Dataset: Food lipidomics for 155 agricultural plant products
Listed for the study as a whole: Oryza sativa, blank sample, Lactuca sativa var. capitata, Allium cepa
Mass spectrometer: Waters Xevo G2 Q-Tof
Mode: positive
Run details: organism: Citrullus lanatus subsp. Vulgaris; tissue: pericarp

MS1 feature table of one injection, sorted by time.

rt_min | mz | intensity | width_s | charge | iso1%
0.80 | 283.173 | 5.6e2 | 4 | - | -
0.81 | 213.186 | 3.9e2 | 9 | - | -
0.82 | 171.149 | 1.1e3 | 12 | - | -
0.82 | 288.290 | 1.0e3 | 11 | - | -
0.83 | 277.180 | 4.3e2 | 2 | - | -
0.83 | 213.183 | 3.3e2 | 7 | - | -
0.84 | 169.135 | 6.3e2 | 4 | - | -
0.84 | 215.023 | 5.4e2 | 6 | - | -
0.84 | 147.928 | 3.4e2 | 4 | - | -
0.85 | 228.066 | 3.7e2 | 4 | - | -
0.86 | 182.989 | 5.5e2 | 7 | - | -
0.86 | 705.006 | 5.2e2 | 3 | - | -
0.88 | 408.979 | 1.2e3 | 4 | - | -
0.88 | 230.251 | 4.8e2 | 3 | - | -
0.89 | 466.189 | 7.1e2 | 3 | - | -
0.89 | 351.251 | 5.1e2 | 5 | - | -
0.91 | 197.002 | 8.4e2 | 12 | - | -
0.91 | 742.091 | 5.9e2 | 5 | - | -
0.91 | 714.072 | 5.8e2 | 2 | - | -
0.91 | 465.195 | 5.5e2 | 1 | - | -
0.91 | 135.120 | 3.9e2 | 2 | - | -
0.91 | 233.109 | 5.2e2 | 2 | - | -
0.91 | 244.263 | 5.0e2 | 3 | - | -
0.92 | 230.248 | 5.1e2 | 2 | - | -
0.92 | 288.289 | 6.0e2 | 4 | - | -
0.92 | 234.090 | 4.5e2 | 4 | - | -
0.92 | 408.970 | 8.5e2 | 2 | - | -
0.92 | 233.104 | 3.5e2 | 3 | - | -
0.93 | 188.956 | 9.2e2 | 4 | - | -
0.93 | 466.183 | 6.2e2 | 4 | - | -
0.93 | 741.080 | 4.6e2 | 7 | - | -
0.93 | 199.167 | 5.2e2 | 3 | - | -
0.94 | 228.168 | 3.3e2 | 4 | - | -
0.94 | 714.080 | 4.0e2 | 3 | 1 | 59
0.95 | 408.985 | 9.1e2 | 3 | - | -
0.95 | 144.984 | 5.2e2 | 3 | - | -
0.95 | 210.191 | 5.1e2 | 2 | - | -
0.95 | 147.932 | 1.0e3 | 5 | - | -
0.95 | 190.958 | 9.0e2 | 6 | - | -
0.95 | 135.120 | 3.4e2 | 1 | - | -
0.95 | 169.130 | 4.8e2 | 1 | - | -
0.95 | 705.002 | 3.9e2 | 4 | - | -
0.96 | 705.017 | 4.6e2 | 3 | - | -
0.96 | 409.969 | 3.3e2 | 1 | - | -
0.98 | 149.025 | 3.4e2 | 4 | - | -
0.98 | 182.986 | 7.3e2 | 2 | - | -
0.98 | 301.220 | 3.6e2 | 5 | - | -
0.98 | 188.959 | 7.5e2 | 2 | - | -
0.98 | 182.983 | 4.4e2 | 5 | - | -
0.99 | 169.134 | 6.7e2 | 2 | - | -
0.99 | 267.188 | 4.6e2 | 3 | - | -
0.99 | 203.108 | 3.7e2 | 5 | - | -
0.99 | 181.123 | 1.0e3 | 8 | - | -
0.99 | 466.186 | 6.9e2 | 2 | - | -
1.01 | 294.210 | 1.4e3 | 2 | - | -
1.01 | 227.200 | 5.5e2 | 3 | - | -
1.02 | 452.322 | 5.6e2 | 3 | - | -
1.02 | 117.093 | 3.9e2 | 1 | - | -
1.02 | 144.982 | 4.2e2 | 5 | - | -
1.04 | 190.959 | 7.3e2 | 2 | - | -
1.04 | 182.987 | 3.8e2 | 4 | - | -
1.04 | 278.184 | 3.7e2 | 2 | - | -
1.04 | 155.973 | 4.4e2 | 4 | - | -
1.04 | 265.215 | 4.1e2 | 2 | - | -
1.05 | 295.204 | 4.8e2 | 3 | - | -
1.05 | 199.167 | 4.6e2 | 2 | - | -
1.05 | 197.000 | 9.8e2 | 3 | - | -
1.06 | 149.933 | 9.4e2 | 15 | - | -
1.06 | 277.174 | 1.1e3 | 3 | - | -
1.07 | 170.132 | 9.1e2 | 2 | - | -
1.07 | 199.172 | 6.7e2 | 2 | - | -
1.08 | 188.959 | 1.0e3 | 11 | - | -
1.09 | 221.121 | 6.4e2 | 2 | - | -
1.10 | 170.130 | 1.1e3 | 9 | - | -
1.10 | 171.150 | 1.1e3 | 12 | - | -
1.11 | 207.165 | 3.4e2 | 3 | - | -
1.11 | 144.985 | 4.2e2 | 2 | - | -
1.12 | 129.100 | 4.2e2 | 2 | - | -
1.12 | 169.129 | 3.9e2 | 3 | - | -
1.12 | 128.108 | 3.8e2 | 2 | - | -
1.13 | 297.199 | 3.9e2 | 2 | - | -
1.13 | 147.933 | 1.1e3 | 12 | - | -
1.13 | 227.199 | 4.1e2 | 2 | - | -
1.13 | 149.027 | 3.2e2 | 3 | - | -
1.15 | 149.929 | 6.0e2 | 2 | - | -
1.15 | 235.169 | 4.4e2 | 2 | - | -
1.15 | 197.001 | 8.3e2 | 7 | - | -
1.15 | 226.215 | 4.5e2 | 2 | - | -
1.15 | 207.160 | 3.8e2 | 8 | - | -
1.16 | 213.184 | 4.5e2 | 8 | - | -
1.16 | 155.978 | 5.9e2 | 2 | - | -
1.16 | 149.024 | 3.4e2 | 3 | - | -
1.16 | 199.171 | 7.8e2 | 5 | - | -
1.16 | 354.270 | 3.2e2 | 2 | - | -
1.17 | 297.190 | 7.7e2 | 4 | - | -
1.18 | 391.283 | 3.5e2 | 5 | - | -
1.19 | 353.271 | 4.1e2 | 3 | - | -
1.19 | 297.197 | 7.5e2 | 3 | - | -
1.19 | 128.112 | 3.6e2 | 3 | - | -
1.19 | 171.146 | 9.3e2 | 2 | - | -
